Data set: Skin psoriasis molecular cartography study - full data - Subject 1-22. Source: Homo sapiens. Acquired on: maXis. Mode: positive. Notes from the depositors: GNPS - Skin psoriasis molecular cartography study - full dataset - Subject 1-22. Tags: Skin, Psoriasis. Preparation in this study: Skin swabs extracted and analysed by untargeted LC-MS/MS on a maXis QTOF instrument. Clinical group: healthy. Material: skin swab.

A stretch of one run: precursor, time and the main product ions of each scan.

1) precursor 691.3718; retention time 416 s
- small (up to 10%): 572.4244,309.1344,403.2844,547.3118,591.4244,221.1369,563.2387,688.3729,269.1386,331.3144,425.2572,611.4512,573.4204,152.0087,529.3895,591.3603,619.4013,211.0960,313.2667,345.2022
- medium (10 to 50%): 571.4197
- large (over 50%): 691.3647

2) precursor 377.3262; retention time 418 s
- small (up to 10%): 169.1194
- medium (10 to 50%): 177.1117,183.2092,133.0842,348.1550,151.0991,255.2294,271.2660,185.2190,245.0688,235.1278,361.1660,190.0558
- large (over 50%): 377.3220,195.1206

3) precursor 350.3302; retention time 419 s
- small (up to 10%): 212.2022,348.1629,289.3399,334.3069,107.0684,326.2024
- medium (10 to 50%): 151.0956,89.0605,237.1651,271.2703
- large (over 50%): 333.2989

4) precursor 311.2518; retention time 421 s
- small (up to 10%): 169.2027,94.0678,189.1124,168.0343,137.0605,226.0540,163.1413,265.1549
- large (over 50%): 311.2561

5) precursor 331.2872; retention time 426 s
- small (up to 10%): 95.0876,125.1312,171.1746,259.1721,123.1148,331.2879,255.2303,298.2776
- medium (10 to 50%): 314.2827,109.0989,257.2659,151.1526,91.0159,240.2326,207.1208,248.1440
- large (over 50%): 313.2712,239.2369

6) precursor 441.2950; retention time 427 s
- small (up to 10%): 411.3526,363.6664,425.3156
- medium (10 to 50%): 133.0875,151.0924,362.3331,89.0575,341.2409,214.1285,111.0432,152.1053,135.1210
- large (over 50%): 361.3347

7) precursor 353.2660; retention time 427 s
- small (up to 10%): 147.0902,328.0972,314.2691,326.1566,113.0801,271.2495,207.2086,349.3028,133.1085,226.0430,329.2097
- medium (10 to 50%): 332.3045,333.2817,149.1001,183.0615
- large (over 50%): 353.2627,331.3026

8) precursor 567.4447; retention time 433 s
- medium (10 to 50%): 127.1452,89.0576,329.3025,133.0846,479.3958,371.2272,190.1305,221.1380,393.8912,271.1510,283.1724,427.3332,134.0951,313.1258,275.2104,309.1908,374.3326,383.2920,327.2046
- large (over 50%): 567.4517,177.1112,197.2230

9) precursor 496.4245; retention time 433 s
- small (up to 10%): 133.0870,134.0883,481.3989,293.2465,477.3731,265.1644,311.1326,168.0370,251.0565,373.3322,178.1197,189.1243,263.1186,239.1466
- medium (10 to 50%): 480.3948,283.1773,177.1127,329.3013
- large (over 50%): 479.3930,496.4248

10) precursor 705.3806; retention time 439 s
- small (up to 10%): 265.1068,311.1292,586.4326,582.3991,227.1640,519.3535,185.0749,201.1175,207.1034,256.2140,131.0699,495.1832,339.1395,445.2090,585.2363,441.3503,187.1055,307.1679,648.4672,672.1588
- medium (10 to 50%): 585.4370
- large (over 50%): 705.3840

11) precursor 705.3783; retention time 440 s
- small (up to 10%): 625.4919,271.1137,135.0999,315.9515,559.3423,474.3221,607.4587,214.0088,239.0847,625.4219,127.1456,477.3206,247.1688,561.4096,405.3014,159.1432,251.1240,447.3407,283.2082,445.3655
- medium (10 to 50%): 585.4214
- large (over 50%): 705.3818

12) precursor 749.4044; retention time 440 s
- small (up to 10%): 136.1215,648.4660,669.5062,649.4919,418.2795,433.2284,205.0795,309.2827,560.3434,694.4310,729.4860,151.1433,507.3536,211.0590,631.4758,705.9261,125.0936,325.2762,585.4382,700.2996
- medium (10 to 50%): 629.4642
- large (over 50%): 749.4102

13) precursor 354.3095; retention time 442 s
- small (up to 10%): 135.0890,167.1808,149.0835,251.2724,331.2279,141.1644,175.1492,93.0391,314.2913,336.3206,149.1028,212.2064,95.0225,181.1941,177.1631
- medium (10 to 50%): 313.2946,131.0871,332.3051,117.0730,333.3039,349.3207
- large (over 50%): 331.3016

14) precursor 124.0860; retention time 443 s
- medium (10 to 50%): 124.0380,123.0894
- large (over 50%): 124.0854

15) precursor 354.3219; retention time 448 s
- small (up to 10%): 117.0723,97.0493,333.3054,121.0637,243.2054,295.1496,93.0690,145.1125,149.1018,295.2739,238.2108,239.2252,104.0560,230.1296
- medium (10 to 50%): 313.2898,332.3022,131.0920,99.0621,77.0079,100.0655
- large (over 50%): 331.2987,354.3168

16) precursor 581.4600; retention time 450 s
- medium (10 to 50%): 371.2298,133.0879,89.0593,177.1112,221.1438,178.1265,579.3782,265.1811,125.0958,189.1672,579.4590,343.3188,321.2766,295.1610,327.2033,159.1135,223.1358,579.4163,372.2408,539.3832,164.9367
- large (over 50%): 581.4553

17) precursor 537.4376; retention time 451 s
- medium (10 to 50%): 133.0840,327.2005,535.3448,117.0932,177.1115,89.0597,255.2706,238.1220,495.4147,178.1258,266.1659,161.1166,221.1383,343.3155,371.1153,239.1481,361.1871,159.0734,299.2782,301.2921,471.2928
- large (over 50%): 537.4299

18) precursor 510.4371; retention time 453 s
- small (up to 10%): 195.1220,89.0615,134.0867,495.4149,111.1123,284.1839,496.4222
- medium (10 to 50%): 494.4133,283.1761,177.1114,133.0877
- large (over 50%): 493.4102,510.4308

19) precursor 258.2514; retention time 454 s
- medium (10 to 50%): 151.1462,117.0988,237.2213
- large (over 50%): 258.2543,201.1825

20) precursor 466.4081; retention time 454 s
- small (up to 10%): 451.3839,89.0596,113.1298,152.1585,195.1276,240.1652,299.2960
- medium (10 to 50%): 450.3893,133.0872,466.4105,239.1457
- large (over 50%): 449.3852

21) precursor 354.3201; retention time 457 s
- small (up to 10%): 349.3105,333.3033,315.2845
- medium (10 to 50%): 313.2895,332.3087,99.0629
- large (over 50%): 331.3028,354.3217

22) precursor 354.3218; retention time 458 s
- small (up to 10%): 267.2528,99.0621,97.1056,95.0198,135.0840,159.1238,95.0845,102.0465,293.2093,256.2151,245.2251,167.1751,117.0680,225.1985
- medium (10 to 50%): 332.3086,313.2974,333.3084,275.2430,314.2984,212.1463
- large (over 50%): 354.3193,331.3035

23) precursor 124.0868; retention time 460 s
- small (up to 10%): 84.0475
- large (over 50%): 124.0885

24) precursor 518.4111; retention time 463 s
- small (up to 10%): 261.1475,516.3706,253.0928,331.2878,435.2477,175.0336,339.1887,485.3818
- medium (10 to 50%): 313.2774,228.1389,484.3698,246.1395,97.1037,229.1310,135.0800,189.1154,503.3323,324.2552,482.3662
- large (over 50%): 483.3711,227.1294,245.1354

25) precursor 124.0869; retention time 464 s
- small (up to 10%): 107.0583
- large (over 50%): 124.0876

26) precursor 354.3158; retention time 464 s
- small (up to 10%): 117.0735,349.3139,107.0511,132.0903,103.0606,97.0459,177.1301,256.2216,167.1162,111.1184,125.1347,352.1560,251.1478,211.0475,265.2520,159.1150
- medium (10 to 50%): 332.3163,313.2936,113.0805,333.3143
- large (over 50%): 331.3044,354.3145

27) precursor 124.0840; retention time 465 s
- small (up to 10%): 123.0969,123.0734
- medium (10 to 50%): 124.0357
- large (over 50%): 124.0870

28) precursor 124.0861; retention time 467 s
- small (up to 10%): 123.0933,124.2338,124.1958
- medium (10 to 50%): 124.0374
- large (over 50%): 124.0874

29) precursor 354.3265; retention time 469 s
- small (up to 10%): 147.0827,149.1051,111.1186
- medium (10 to 50%): 332.3071,313.2894,95.0139
- large (over 50%): 331.3004

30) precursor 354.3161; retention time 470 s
- small (up to 10%): 125.0619,314.2943,295.2747,117.0719,147.0836,237.1908,149.1035
- medium (10 to 50%): 332.3058,313.2917,131.0909,349.3069
- large (over 50%): 354.3166,331.3022

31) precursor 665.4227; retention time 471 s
- small (up to 10%): 409.1809,643.5803,663.3839,469.3489,450.4313,644.5850,168.0351,161.1323,599.4282,87.0496,259.1296,245.0688,125.1042,506.3621,423.3330,479.9579,385.2370,153.0927,441.2427
- medium (10 to 50%): 663.4337,491.3362
- large (over 50%): 665.4274

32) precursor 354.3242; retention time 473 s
- small (up to 10%): 181.1934,171.1207,217.1753,131.0940,272.0392,309.1646,89.0400,295.2846,229.2001,133.0947,201.1644,313.1817,167.1192,107.0896,352.3318,333.2975
- medium (10 to 50%): 99.0647,135.0873,313.2916,332.3053
- large (over 50%): 354.3192,331.2997

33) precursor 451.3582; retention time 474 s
- medium (10 to 50%): 203.1814,187.1485,255.2114,392.3438,105.0691,247.1634,177.1620,202.1676,178.1723,163.1484,241.1970,205.1965,242.1281,287.2040,157.0680,449.3063,213.1788,419.3254,285.1758
- large (over 50%): 451.3623,201.1609,175.1496

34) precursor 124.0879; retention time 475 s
- small (up to 10%): 107.0609
- large (over 50%): 124.0876

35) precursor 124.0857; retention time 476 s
- small (up to 10%): 123.0987,123.0767,123.1345,124.1679
- medium (10 to 50%): 124.0361
- large (over 50%): 124.0881

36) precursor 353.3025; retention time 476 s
- small (up to 10%): 117.0757,95.0177,349.3189,103.0413,75.0272,132.0921,285.2558,187.1082
- medium (10 to 50%): 332.3055,313.2974
- large (over 50%): 353.3024,331.3045

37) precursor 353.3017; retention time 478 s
- small (up to 10%): 313.2901,332.3112,147.0814,95.0149,99.0610,77.0072,349.3155,135.0900,245.2335,295.2772,303.2668,113.0803,139.1499,351.1411,118.0724,179.1084,247.1453,114.0496,117.0723
- medium (10 to 50%): 331.3060,131.0897
- large (over 50%): 353.3016

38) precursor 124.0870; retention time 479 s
- small (up to 10%): 123.0895,124.1393
- medium (10 to 50%): 124.0358
- large (over 50%): 124.0882

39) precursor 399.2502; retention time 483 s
- small (up to 10%): 383.3315,151.1095,190.0123,159.1209,179.1425,221.1696,285.2616,296.2926,243.1804,329.1667,330.1878,365.3095,237.9031,291.2664
- medium (10 to 50%): 189.0204,171.0038
- large (over 50%): 399.2541

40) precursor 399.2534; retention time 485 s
- medium (10 to 50%): 210.1926,225.1095,101.0996,394.2814,296.2867,397.2620,165.1194,177.1291,383.3221
- large (over 50%): 259.0925,217.1255,295.1530,382.0798,175.1523

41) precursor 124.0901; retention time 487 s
- small (up to 10%): 123.0944
- medium (10 to 50%): 124.0384
- large (over 50%): 124.0885

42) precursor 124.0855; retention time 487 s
- small (up to 10%): 97.0759
- large (over 50%): 124.0876

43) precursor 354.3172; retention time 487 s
- small (up to 10%): 314.3033,350.3188,99.0649,349.3186,95.0148,121.0744,107.0556,101.0424,97.1020
- medium (10 to 50%): 332.3008,313.2907
- large (over 50%): 354.3211,331.3023

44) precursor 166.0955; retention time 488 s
- small (up to 10%): 125.0721,137.1075
- medium (10 to 50%): 124.0874
- large (over 50%): 166.0975

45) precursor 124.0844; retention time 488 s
- small (up to 10%): 123.0963
- medium (10 to 50%): 124.0337
- large (over 50%): 124.0862

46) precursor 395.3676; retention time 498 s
- medium (10 to 50%): 145.0997,393.2820,109.0967
- large (over 50%): 111.1170,107.0899,255.2143,147.1212,289.2834,213.1672,256.2062,185.1298,323.1439,148.1176,275.2724,299.2778,261.2440,241.1969,316.3138,189.1633,287.2574,102.0480,247.2364

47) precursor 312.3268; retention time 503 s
- small (up to 10%): 310.1581,189.1214,239.9958,266.0542,275.2703,294.2466,237.1062,297.2428,271.1637
- medium (10 to 50%): 297.1830
- large (over 50%): 312.3229

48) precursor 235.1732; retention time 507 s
- small (up to 10%): 192.1163
- medium (10 to 50%): 124.0907,101.0556,179.1275
- large (over 50%): 86.0993

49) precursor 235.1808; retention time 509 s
- medium (10 to 50%): 86.0956
- large (over 50%): 235.1800

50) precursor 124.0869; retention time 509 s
- small (up to 10%): 123.0896,123.4467
- medium (10 to 50%): 124.0384
- large (over 50%): 124.0876

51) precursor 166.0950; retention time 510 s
- small (up to 10%): 148.0889,85.0395,125.0767,151.0124
- medium (10 to 50%): 124.0873
- large (over 50%): 166.0986

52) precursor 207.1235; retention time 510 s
- small (up to 10%): 148.0880
- medium (10 to 50%): 166.1015
- large (over 50%): 165.1138

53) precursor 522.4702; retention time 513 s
- medium (10 to 50%): 313.3076,255.2662,165.0878,314.3166,117.0962,353.2694,381.2991,506.4294,175.1346,430.4144,187.0927,241.1852,202.0023,236.2392,128.1515,202.0314,448.3770,323.2115,487.3098,459.3834
- large (over 50%): 505.4442,506.4652

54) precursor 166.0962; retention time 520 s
- medium (10 to 50%): 124.0859
- large (over 50%): 166.0976

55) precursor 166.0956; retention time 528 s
- small (up to 10%): 125.0813,149.0815
- medium (10 to 50%): 124.0900
- large (over 50%): 166.0981

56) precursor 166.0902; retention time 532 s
- small (up to 10%): 148.0932,151.0125
- medium (10 to 50%): 123.1257,125.0826,126.1024,150.0639
- large (over 50%): 124.0859

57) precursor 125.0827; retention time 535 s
- large (over 50%): 83.0644

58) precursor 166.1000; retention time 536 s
- small (up to 10%): 125.0819,108.0782,120.0778,126.0738,126.0530
- medium (10 to 50%): 124.0862
- large (over 50%): 166.0983

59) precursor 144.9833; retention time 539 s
- small (up to 10%): 131.9629,122.9676,120.8804,129.1651
- medium (10 to 50%): 104.0473,123.9726
- large (over 50%): 121.9661,144.9809

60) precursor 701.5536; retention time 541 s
- small (up to 10%): 117.0892,233.1727,699.6129,256.0948,335.2437,377.2176,699.5102,133.0829,151.1471,447.2891,429.2884,445.2757,699.1426,331.2017,506.3365,539.1126,563.3579,635.3807,681.4042,687.5233,698.5328
- large (over 50%): 701.5539
